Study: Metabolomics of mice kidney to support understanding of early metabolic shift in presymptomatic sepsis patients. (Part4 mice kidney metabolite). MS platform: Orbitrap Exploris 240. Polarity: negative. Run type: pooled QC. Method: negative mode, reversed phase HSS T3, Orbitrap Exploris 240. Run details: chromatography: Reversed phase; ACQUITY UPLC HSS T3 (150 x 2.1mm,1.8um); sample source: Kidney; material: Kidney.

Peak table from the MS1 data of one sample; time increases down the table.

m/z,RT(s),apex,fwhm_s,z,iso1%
446.906,517,6.6e4,64,-,-
195.874,517,6.6e4,61,-,-
180.900,519,3.9e5,87,-,-
149.887,519,1.4e5,104,-,-
313.239,521,2.1e5,4,1,21
458.161,521,8.7e4,3,-,-
226.966,521,8.7e4,82,-,-
448.132,521,6.9e4,3,-,-
378.918,522,1.1e5,66,-,-
310.931,522,1.1e5,60,-,-
233.861,522,8.7e4,43,-,-
237.873,523,6.3e4,43,-,-
226.892,524,1.8e5,53,-,-
185.845,524,1.0e5,40,-,-
608.809,524,9.8e4,78,-,-
224.895,525,4.7e5,55,-,-
526.850,525,6.7e4,29,-,-
338.859,525,2.4e5,76,-,-
126.881,525,1.6e5,62,-,-
328.828,525,9.8e4,71,-,-
223.902,525,8.5e4,13,-,-
159.916,526,1.2e5,57,-,-
388.155,527,6.6e4,3,-,-
392.907,527,6.4e4,16,-,-
547.205,527,3.1e5,6,-,-
527.276,527,1.9e5,6,-,-
624.215,527,1.8e5,6,-,-
549.201,527,1.4e5,5,-,-
113.989,527,1.2e5,9,-,-
197.963,527,1.2e5,26,-,-
761.197,527,1.2e5,6,-,-
538.166,528,3.5e5,6,-,-
132.868,528,3.3e5,14,-,-
709.466,528,3.1e5,3,1,32
693.211,528,2.6e5,6,-,-
530.204,528,2.6e5,4,1,30
265.148,528,2.2e5,4,-,-
539.173,528,2.2e5,4,-,-
565.238,528,2.2e5,5,1,57
188.942,528,2.0e5,6,-,-
501.202,528,1.9e5,5,-,-
620.222,528,1.8e5,5,-,-
553.211,528,1.5e5,5,-,-
715.200,528,1.4e5,5,-,-
509.235,528,1.3e5,4,-,-
561.231,528,1.3e5,5,-,-
725.148,528,1.3e5,6,3,152
390.907,528,1.2e5,8,-,-
574.145,528,1.2e5,3,-,-
687.194,528,1.1e5,5,-,-
353.200,528,1.0e5,4,-,-
229.937,528,1.0e5,13,-,-
564.196,528,1.0e5,3,-,-
692.204,528,1.0e5,6,-,-
388.890,528,7.3e4,5,-,-
727.150,528,7.2e4,5,-,-
114.990,528,6.8e4,3,-,-
410.299,529,4.6e5,4,-,-
541.263,529,4.5e5,5,1,26
456.304,529,3.8e5,4,-,-
913.586,529,3.6e5,4,1,53
496.283,529,3.6e5,4,1,26
537.176,529,3.2e5,5,-,-
421.226,529,3.2e5,5,1,42
91.626,529,3.2e5,3,-,-
822.611,529,3.0e5,3,-,-
737.497,529,3.0e5,3,1,36
523.289,529,2.8e5,3,1,50
494.228,529,2.7e5,4,1,45
203.087,529,2.3e5,3,-,-
598.239,529,2.2e5,3,-,-
110.976,529,2.1e5,4,-,-
906.541,529,1.9e5,3,-,-
469.264,529,1.9e5,5,1,32
136.863,529,1.7e5,5,-,-
560.183,529,1.7e5,4,-,-
703.166,529,1.6e5,5,1,36
833.538,529,1.5e5,3,-,-
131.944,529,1.4e5,4,-,-
569.306,529,1.4e5,4,-,-
751.514,529,1.3e5,3,-,-
376.891,529,1.1e5,8,-,-
102.828,529,1.1e5,3,-,-
217.952,529,1.0e5,6,-,-
501.317,529,1.0e5,3,-,-
572.147,529,9.7e4,5,-,-
944.516,529,9.2e4,3,-,-
185.947,529,8.3e4,6,-,-
91.004,529,8.3e4,6,-,-
114.329,529,8.0e4,3,-,-
726.151,529,6.8e4,5,-,-
102.826,529,6.6e4,3,-,-
75.009,529,6.3e4,6,-,-
657.161,529,4.2e5,5,1,30
134.865,529,2.8e5,7,-,-
255.929,529,1.4e5,8,-,-
647.205,529,1.1e5,5,-,-
203.074,529,1.0e5,4,-,-
936.518,529,1.0e5,3,-,-
293.178,529,9.6e4,4,-,-
945.523,529,9.4e4,4,-,-
677.239,529,9.3e4,6,-,-
495.266,529,9.2e4,4,-,-
186.934,529,8.0e4,5,-,-
579.218,530,3.1e5,5,1,39
609.250,530,2.2e5,5,-,-
394.152,530,2.2e5,3,-,-
548.284,530,1.9e5,6,-,-
118.993,530,1.8e5,9,-,-
455.188,530,1.8e5,4,-,-
559.176,530,1.7e5,6,-,-
403.953,530,1.7e5,6,-,-
694.213,530,1.2e5,6,-,-
695.212,530,1.0e5,5,-,-
611.155,530,8.3e4,5,-,-
629.220,530,7.5e4,5,-,-
102.949,530,4.0e5,322,-,-
615.268,530,2.5e5,6,1,27
548.195,530,2.3e5,3,-,-
377.162,530,1.2e5,2,-,-
138.907,530,1.1e5,6,-,-
393.250,530,1.1e5,3,-,-
683.255,530,8.0e4,3,-,-
300.920,530,7.0e4,28,-,-
569.206,531,1.4e5,2,-,-
436.132,531,1.0e5,3,-,-
446.161,531,8.8e4,5,-,-
133.906,532,8.8e4,3,-,-
223.901,534,1.1e5,7,-,-
462.878,534,7.7e4,11,-,-
101.941,536,4.5e5,31,1,8
200.859,536,1.7e5,3,-,-
600.008,536,1.4e5,3,1,47
183.856,536,1.3e5,4,-,-
511.963,536,1.2e5,3,-,-
102.932,536,1.0e5,4,-,-
219.951,536,8.8e4,9,-,-
225.799,536,7.2e4,7,-,-
379.156,536,2.8e5,7,1,24
544.997,536,2.6e5,3,1,38
530.024,536,1.4e5,3,-,-
513.960,536,1.0e5,3,-,-
396.146,536,1.0e5,6,-,-
518.041,536,7.5e4,3,-,-
519.995,536,7.3e4,3,-,-
503.066,536,6.4e4,3,-,-
447.144,537,1.2e5,6,-,-
457.099,537,9.6e4,6,-,-
525.086,537,7.5e4,7,-,-
661.062,538,7.7e4,5,-,-
223.901,539,9.8e4,7,-,-
119.908,542,3.6e5,15,-,-
312.837,542,9.5e4,3,-,-
219.951,542,7.4e4,12,-,-
398.072,543,1.2e5,3,-,-
400.069,543,7.8e4,3,-,-
408.101,544,1.8e5,4,-,-
418.130,544,1.2e5,3,-,-
393.249,544,4.6e5,5,1,22
495.115,544,2.4e5,5,1,27
482.138,544,1.3e5,5,-,-
434.137,544,6.5e4,3,-,-
472.109,545,4.8e5,5,1,26
459.138,545,2.2e5,4,1,28
514.148,545,1.4e5,4,-,-
383.221,545,6.9e4,3,-,-
550.125,545,6.5e4,5,-,-
394.890,547,3.5e5,217,-,-
384.861,547,6.8e4,50,-,-
443.332,548,3.5e5,4,1,34
532.220,548,1.8e5,4,1,33
542.249,548,1.6e5,4,1,38
522.192,548,9.0e4,4,-,-
193.877,549,1.8e5,40,-,-
557.202,550,1.1e5,3,-,-
489.214,550,1.5e5,4,1,28
506.204,550,1.1e5,3,-,-
223.901,551,7.9e4,5,-,-
102.934,553,8.7e4,161,-,-
219.951,555,8.9e4,16,-,-
398.072,555,4.8e5,4,1,20
408.101,555,3.6e5,4,1,18
421.078,555,1.5e5,3,-,-
418.130,555,1.2e5,4,-,-
430.130,555,9.6e4,2,-,-
510.133,555,8.1e4,5,-,-
373.204,556,1.3e5,4,-,-
709.990,556,1.3e5,4,-,-
520.161,556,1.0e5,5,-,-
699.962,556,8.5e4,3,-,-
480.103,556,7.4e4,4,-,-
431.107,556,6.5e4,4,-,-
250.145,558,8.8e4,3,-,-
485.279,560,5.0e5,3,1,23
275.906,561,6.8e4,267,-,-
688.753,563,6.4e4,35,-,-
529.305,565,3.0e5,4,1,21
794.084,565,7.0e4,7,-,-
393.172,565,3.3e5,6,1,24
482.166,565,2.8e5,9,1,30
183.848,565,1.4e5,269,-,-
539.102,565,1.1e5,7,-,-
410.162,565,1.0e5,7,-,-
471.115,565,9.6e4,8,-,-
607.090,565,6.9e4,7,-,-
220.896,565,6.3e4,40,-,-
461.159,566,1.2e5,7,1,20
529.147,566,6.6e4,5,-,-
502.224,567,1.0e5,10,-,-
675.078,567,7.1e4,7,-,-
102.949,567,3.7e5,259,-,-
492.195,567,2.2e5,10,-,-
494.192,567,8.1e4,10,-,-
505.172,568,9.9e4,9,-,-
185.845,568,9.9e4,40,-,-
573.332,569,2.2e5,4,1,26
617.358,572,1.3e5,4,1,41
223.902,572,1.1e5,27,-,-
661.384,574,9.2e4,3,-,-
101.941,576,3.3e5,20,-,-
219.951,576,1.0e5,16,-,-
195.874,578,6.4e4,209,-,-
200.859,582,2.4e5,3,-,-
219.951,582,9.2e4,6,-,-
176.875,582,6.7e4,4,-,-
219.951,584,1.1e5,16,-,-
462.878,589,8.6e4,69,-,-
200.859,592,2.4e5,3,-,-
241.914,592,1.4e5,10,-,-
235.827,592,7.1e4,13,-,-
223.901,593,1.0e5,23,-,-
337.206,596,4.9e5,4,1,16
612.331,598,1.6e5,4,1,30
596.010,599,2.4e5,3,1,35
606.039,599,4.0e5,4,1,46
407.187,600,1.7e5,5,-,-
588.331,601,1.6e5,4,1,31
174.926,601,6.8e4,17,-,-
219.951,601,1.0e5,31,-,-
564.331,602,2.7e5,4,1,34
328.098,603,4.6e5,4,1,19
341.076,603,1.4e5,4,-,-
318.070,603,1.1e5,3,-,-
299.096,603,7.4e4,4,-,-
500.279,603,9.2e4,4,-,-
223.901,613,1.2e5,30,-,-
381.232,614,3.3e5,4,1,19
200.859,621,2.8e5,3,-,-
312.836,621,1.4e5,3,-,-
425.258,626,1.8e5,5,1,23
469.284,634,1.2e5,5,-,-
312.851,634,6.8e4,9,-,-
462.878,637,8.1e4,22,-,-
406.862,638,1.0e5,3,-,-
106.944,638,9.2e4,7,-,-
561.865,638,9.0e4,3,-,-
350.858,638,7.9e4,7,-,-
426.103,639,6.7e4,5,-,-
338.874,646,1.5e5,3,-,-
223.901,646,1.4e5,30,-,-
212.921,646,6.9e4,12,-,-
321.211,646,7.6e4,5,-,-
174.926,651,8.8e4,4,-,-
114.949,652,5.0e5,4,-,-
420.841,652,4.8e5,3,-,-
199.851,652,4.6e5,3,-,-
259.872,652,4.1e5,3,-,-
130.937,652,4.1e5,3,-,-
142.929,652,4.0e5,3,-,-
229.862,652,3.9e5,3,-,-
236.929,652,3.6e5,3,-,-
525.809,652,3.4e5,3,-,-
241.914,652,3.3e5,3,-,-
312.836,652,3.3e5,3,-,-
184.856,652,2.6e5,3,-,-
219.951,652,2.5e5,5,-,-
131.952,652,2.5e5,3,-,-
231.870,652,2.3e5,4,-,-
498.786,652,2.3e5,3,-,-
83.931,652,2.2e5,3,-,-
225.799,652,2.0e5,3,-,-
143.952,652,1.9e5,3,-,-
147.947,652,1.8e5,3,-,-
203.082,652,1.8e5,3,-,-
678.795,652,1.8e5,3,-,-
222.950,652,1.8e5,5,-,-
175.962,652,1.7e5,3,-,-
597.790,652,1.7e5,5,-,-
127.942,652,1.6e5,3,-,-
321.872,652,1.5e5,3,-,-
197.924,652,1.5e5,4,-,-
601.765,652,1.5e5,3,-,-
146.931,652,1.4e5,3,-,-
203.087,652,1.4e5,3,-,-
223.901,652,1.3e5,10,-,-
237.931,652,1.2e5,3,-,-
88.933,652,1.2e5,3,-,-
207.968,652,1.1e5,7,-,-
390.872,652,1.1e5,3,-,-
165.895,652,1.1e5,3,-,-
324.882,652,1.1e5,3,-,-
556.816,652,1.1e5,5,-,-
207.931,652,1.0e5,5,-,-
342.825,652,9.5e4,4,-,-
263.866,652,8.7e4,3,-,-
676.797,652,8.3e4,14,-,-
163.978,652,8.3e4,4,-,-
191.936,652,8.0e4,5,-,-
227.796,652,7.8e4,4,-,-
482.811,652,6.8e4,5,-,-
223.901,656,9.8e4,14,-,-
223.901,669,1.1e5,15,-,-
223.902,679,1.0e5,13,-,-
312.836,681,1.3e5,3,-,-
219.951,684,1.0e5,22,-,-
132.868,692,2.3e5,109,-,-
223.901,692,1.1e5,30,-,-
200.859,702,2.6e5,3,-,-
219.951,704,1.0e5,11,-,-
462.878,704,7.0e4,5,-,-
680.058,705,9.1e4,5,1,63
219.951,710,1.1e5,14,-,-
223.901,713,1.2e5,13,-,-
223.901,723,1.0e5,6,-,-
356.130,723,7.3e4,6,-,-
223.901,729,9.2e4,5,-,-
304.915,729,6.5e4,20,-,-
462.878,730,8.7e4,23,-,-
223.902,737,1.2e5,9,-,-
212.911,740,4.6e5,3,-,-
529.802,740,3.7e5,3,-,-
338.874,740,2.2e5,3,-,-
199.851,740,2.2e5,3,-,-
235.827,740,1.9e5,4,-,-
201.867,740,1.7e5,3,-,-
312.836,740,1.7e5,4,-,-
515.823,740,1.3e5,3,-,-
223.901,740,1.2e5,3,-,-
229.862,740,1.1e5,2,-,-
227.796,740,1.0e5,4,-,-
350.858,740,9.7e4,5,-,-
297.864,740,9.4e4,4,-,-
259.872,740,9.2e4,4,-,-
527.807,740,7.0e4,6,-,-
119.908,741,4.3e5,215,-,-
223.901,743,9.7e4,6,-,-
219.951,745,1.1e5,28,-,-
199.851,748,3.5e5,3,-,-
338.874,748,3.4e5,3,-,-
183.856,748,3.3e5,3,-,-
235.827,748,2.9e5,3,-,-
312.836,748,2.6e5,3,-,-
201.867,748,2.5e5,3,-,-
225.799,748,1.9e5,3,-,-
297.864,748,1.7e5,5,-,-
219.951,748,1.5e5,24,-,-
350.858,748,1.5e5,3,-,-
229.862,748,1.4e5,3,-,-
223.901,748,1.3e5,6,-,-
142.929,748,1.1e5,3,-,-
227.796,748,1.1e5,3,-,-
406.862,748,1.0e5,3,-,-
500.784,748,9.9e4,4,-,-
561.865,748,9.8e4,5,-,-
175.962,748,7.5e4,7,-,-
223.901,756,1.1e5,9,-,-
159.869,762,8.1e4,147,-,-
223.901,764,1.0e5,11,-,-
115.921,772,2.2e5,6,-,-
98.939,773,3.6e5,5,-,-
102.932,773,1.9e5,3,-,-
201.859,773,1.6e5,4,-,-
230.869,773,9.1e4,4,-,-
223.901,775,1.1e5,9,-,-
219.951,777,1.1e5,11,-,-
462.878,778,8.6e4,10,-,-
454.135,781,2.3e5,7,1,27
464.164,781,2.0e5,6,1,20
477.141,781,7.6e4,6,-,-
474.192,782,1.1e5,7,-,-
223.901,783,1.1e5,18,-,-
200.859,784,2.9e5,3,-,-
219.951,784,1.2e5,10,-,-
212.921,788,6.6e4,25,-,-
223.901,792,9.9e4,11,-,-
462.878,793,7.4e4,8,-,-
202.929,798,4.7e5,2,-,-
235.827,798,4.1e5,7,-,-
350.858,798,4.0e5,5,-,-
525.809,798,3.7e5,3,-,-
498.785,798,2.5e5,5,-,-
262.859,798,2.4e5,3,-,-
231.870,798,1.8e5,3,-,-
656.715,798,1.5e5,7,1,37
561.865,798,1.5e5,6,-,-
146.931,798,1.4e5,7,-,-
406.862,798,1.3e5,7,-,-
511.829,798,1.2e5,12,1,41
203.087,798,1.1e5,4,-,-
336.879,798,1.1e5,5,-,-
